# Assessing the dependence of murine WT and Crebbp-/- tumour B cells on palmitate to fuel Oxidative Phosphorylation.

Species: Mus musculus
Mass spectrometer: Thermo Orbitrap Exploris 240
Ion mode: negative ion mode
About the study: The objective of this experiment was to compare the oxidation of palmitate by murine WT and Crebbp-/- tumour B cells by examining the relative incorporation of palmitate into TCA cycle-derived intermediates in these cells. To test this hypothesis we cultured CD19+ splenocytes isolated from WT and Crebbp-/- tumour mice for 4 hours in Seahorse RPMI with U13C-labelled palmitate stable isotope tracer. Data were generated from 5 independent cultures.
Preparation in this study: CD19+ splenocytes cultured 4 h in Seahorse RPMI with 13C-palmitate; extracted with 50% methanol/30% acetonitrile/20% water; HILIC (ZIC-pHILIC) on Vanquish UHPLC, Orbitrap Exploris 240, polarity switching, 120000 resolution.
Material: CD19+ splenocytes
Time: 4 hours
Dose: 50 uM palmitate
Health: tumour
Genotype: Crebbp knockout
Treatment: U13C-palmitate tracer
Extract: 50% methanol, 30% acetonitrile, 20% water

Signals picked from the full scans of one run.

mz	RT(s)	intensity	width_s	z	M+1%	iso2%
438.299	91	1.8e5	9	-	-	-
435.252	91	1.6e5	8	-	-	-
460.328	91	1.3e5	8	-	-	-
239.093	91	1.0e5	15	-	-	-
461.160	91	9.1e4	6	-	-	-
286.274	91	8.4e4	10	-	-	-
811.613	91	8.2e4	21	-	-	-
283.256	92	5.5e5	5	-	-	-
129.092	92	1.6e5	5	-	-	-
540.331	92	1.3e5	7	-	-	-
451.254	92	5.7e4	9	-	-	-
386.182	92	2.0e5	17	-	-	-
542.310	92	1.4e5	5	-	-	-
328.156	92	1.4e5	28	-	-	-
481.247	92	1.2e5	14	2	91	-
183.103	92	9.8e4	8	-	-	-
240.144	92	8.1e4	8	-	-	-
269.103	93	1.5e5	12	-	-	-
194.119	93	1.0e5	6	-	-	-
129.056	94	6.0e5	4	-	-	-
89.043	94	5.4e5	5	-	-	-
171.066	94	4.2e5	15	-	-	-
241.144	94	3.4e5	4	-	-	-
115.076	94	3.3e5	5	-	-	-
503.207	94	3.2e5	4	-	-	-
199.098	94	3.1e5	8	-	-	-
226.108	94	3.1e5	6	-	-	-
213.077	94	2.2e5	6	-	-	-
420.170	94	2.0e5	5	-	-	-
157.087	94	2.0e5	4	-	-	-
297.134	94	1.7e5	4	-	-	-
227.129	94	1.7e5	4	-	-	-
224.093	94	1.5e5	8	-	-	-
241.072	94	1.5e5	9	-	-	-
173.118	94	1.4e5	6	-	-	-
243.124	94	1.2e5	5	-	-	-
155.071	94	1.1e5	4	-	-	-
210.077	94	1.0e5	6	-	-	-
169.087	94	1.0e5	12	-	-	-
225.077	94	8.9e4	5	-	-	-
154.087	94	8.7e4	5	-	-	-
221.082	94	7.2e4	6	-	-	-
541.391	95	3.8e5	4	-	-	-
296.114	95	3.6e5	4	-	-	-
201.077	95	3.0e5	13	-	-	-
243.087	95	2.7e5	12	-	-	-
101.061	95	2.6e5	7	-	-	-
327.109	95	2.3e5	5	-	-	-
217.108	95	2.2e5	5	-	-	-
513.359	95	2.1e5	3	-	-	-
215.092	95	2.1e5	16	-	-	-
187.097	95	2.1e5	5	-	-	-
199.061	95	1.9e5	5	-	-	-
170.082	95	1.7e5	5	-	-	-
156.067	95	1.5e5	7	-	-	-
185.046	95	1.4e5	20	-	-	-
143.071	95	1.4e5	12	-	-	-
197.082	95	1.2e5	8	-	-	-
181.062	95	1.2e5	4	-	-	-
271.119	95	1.2e5	6	-	-	-
312.145	95	1.2e5	6	-	-	-
522.202	95	1.1e5	3	-	-	-
240.124	95	1.0e5	6	-	-	-
241.108	95	9.8e4	6	-	-	-
127.076	95	9.5e4	35	-	-	-
299.114	95	9.4e4	6	-	-	-
344.150	95	8.5e4	6	-	-	-
229.108	95	8.5e4	9	-	-	-
211.098	95	8.0e4	6	-	-	-
201.113	95	7.9e4	8	-	-	-
277.108	95	7.4e4	6	-	-	-
257.103	95	7.3e4	9	-	-	-
198.077	95	6.8e4	7	-	-	-
261.113	95	6.2e4	7	-	-	-
184.062	96	4.5e5	19	-	-	-
394.170	96	4.2e5	12	1	16	-
311.114	96	3.1e5	8	1	21	-
187.061	96	2.6e5	14	-	-	-
157.051	96	2.5e5	20	-	-	-
215.056	96	2.2e5	19	-	-	-
173.046	96	2.2e5	18	-	-	-
205.064	96	1.9e5	10	-	-	-
143.035	96	1.6e5	13	-	-	-
229.072	96	1.6e5	14	-	-	-
282.098	96	1.4e5	8	-	-	-
165.058	96	1.2e5	7	-	-	-
242.103	96	1.1e5	14	-	-	-
169.051	96	9.0e4	12	-	-	-
217.072	96	8.1e4	6	-	-	-
255.088	96	7.6e4	7	-	-	-
457.298	96	6.3e4	7	-	-	-
383.182	96	6.1e4	5	-	-	-
285.134	96	5.3e4	7	-	-	-
140.072	97	3.3e5	19	-	-	-
244.119	97	2.8e5	9	-	-	-
188.093	97	1.3e5	14	-	-	-
329.124	97	1.3e5	12	-	-	-
98.967	97	7.7e4	17	-	-	-
353.188	97	6.1e4	10	-	-	-
259.082	97	6.0e4	14	-	-	-
